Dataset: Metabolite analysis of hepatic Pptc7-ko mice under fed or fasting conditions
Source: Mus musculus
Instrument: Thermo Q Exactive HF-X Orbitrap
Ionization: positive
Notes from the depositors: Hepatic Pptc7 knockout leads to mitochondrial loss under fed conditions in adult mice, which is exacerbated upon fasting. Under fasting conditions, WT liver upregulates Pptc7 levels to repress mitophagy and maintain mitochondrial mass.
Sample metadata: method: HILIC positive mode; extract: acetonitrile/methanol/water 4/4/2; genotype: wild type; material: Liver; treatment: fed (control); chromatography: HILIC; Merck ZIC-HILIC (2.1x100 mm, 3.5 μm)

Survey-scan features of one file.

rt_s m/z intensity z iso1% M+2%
50 254.1415 3.4e5 - - -
50 808.4783 3.0e5 - - -
50 196.0965 3.6e6 1 12 -
50 272.0920 8.7e5 - - -
50 610.2997 6.1e5 1 42 -
50 136.0754 5.4e5 - - -
50 137.0595 3.9e5 - - -
50 830.4941 2.8e5 - - -
51 123.1436 3.4e6 - - -
51 79.9902 2.3e6 - - -
51 98.0716 1.1e6 - - -
51 122.9687 1.0e6 - - -
51 233.0781 1.0e6 - - -
51 212.1488 8.8e5 - - -
51 446.3618 4.9e5 - - -
51 177.1119 2.8e5 - - -
52 138.0911 2.2e6 - - -
52 248.0380 9.5e5 - - -
52 122.3621 3.8e5 - - -
52 89.0601 3.7e5 - - -
52 226.0562 5.1e5 - - -
53 125.0706 1.0e6 - - -
53 695.4975 3.2e5 - - -
53 119.0604 3.7e6 1 7 -
53 277.1041 2.2e6 - - -
53 108.0558 1.4e6 - - -
53 263.1207 9.7e5 - - -
53 475.1464 9.2e5 - - -
53 96.0447 8.0e5 - - -
53 477.1433 7.7e5 - - -
53 301.1186 7.6e5 - - -
53 143.0813 5.0e5 - - -
53 266.1723 3.8e5 - - -
53 913.5372 3.6e5 - - -
53 122.0473 3.6e5 - - -
53 409.1825 3.2e5 - - -
54 79.0217 2.5e6 - - -
54 231.0719 1.6e6 - - -
54 79.0418 1.4e6 - - -
54 123.3900 1.1e6 - - -
54 122.7226 1.1e6 - - -
54 188.0663 6.9e5 - - -
54 156.0400 5.5e5 - - -
54 204.0921 3.6e5 - - -
54 373.0784 2.8e5 - - -
54 238.1645 5.5e5 - - -
55 243.1200 1.2e6 - - -
55 97.0400 1.0e6 - - -
55 381.1302 6.1e5 - - -
55 269.0812 4.3e5 - - -
55 499.1912 3.5e5 - - -
55 209.1016 3.5e5 - - -
55 89.0713 2.8e5 - - -
55 81.0452 1.8e6 - - -
55 98.0716 1.3e6 - - -
55 343.1745 3.4e5 - - -
57 198.8120 1.2e6 2 29 -
57 223.0894 1.1e6 - - -
57 91.1109 4.6e5 - - -
57 329.2794 3.8e5 - - -
57 90.9977 3.7e5 - - -
57 81.0175 3.3e5 - - -
57 210.0790 1.7e6 - - -
57 407.1991 8.4e5 - - -
57 118.0652 4.1e5 - - -
57 684.4165 2.8e5 - - -
58 337.1041 2.6e6 1 13 -
58 619.2713 2.3e6 - - -
58 344.2272 2.1e6 1 15 -
58 299.1482 1.6e6 - - -
58 102.0552 1.4e6 - - -
58 349.1829 7.5e5 - - -
58 521.2462 6.9e5 - - -
58 728.3933 6.9e5 - - -
58 327.2005 6.8e5 - - -
58 166.0774 5.5e5 - - -
58 165.0754 5.3e5 - - -
58 197.1194 3.8e5 - - -
58 121.0319 3.4e5 - - -
58 491.0853 3.4e5 - - -
58 222.1274 2.0e6 1 19 -
58 197.4467 1.2e6 - - -
58 790.4501 7.6e5 - - -
58 627.2574 6.9e5 - - -
58 643.1832 4.1e5 - - -
58 239.1540 3.5e5 - - -
58 120.0479 3.2e5 - - -
58 893.4617 2.8e5 - - -
59 729.3960 5.3e5 - - -
59 165.0697 3.9e5 - - -
60 261.1991 1.2e6 - - -
60 198.3081 2.4e6 - - -
60 388.2532 1.0e6 1 17 -
60 197.9500 7.1e5 - - -
60 858.5243 5.3e5 - - -
60 760.4872 5.0e5 - - -
60 791.4548 4.7e5 - - -
60 100.0760 4.5e5 - - -
60 414.3362 3.8e5 - - -
60 810.5256 3.3e5 - - -
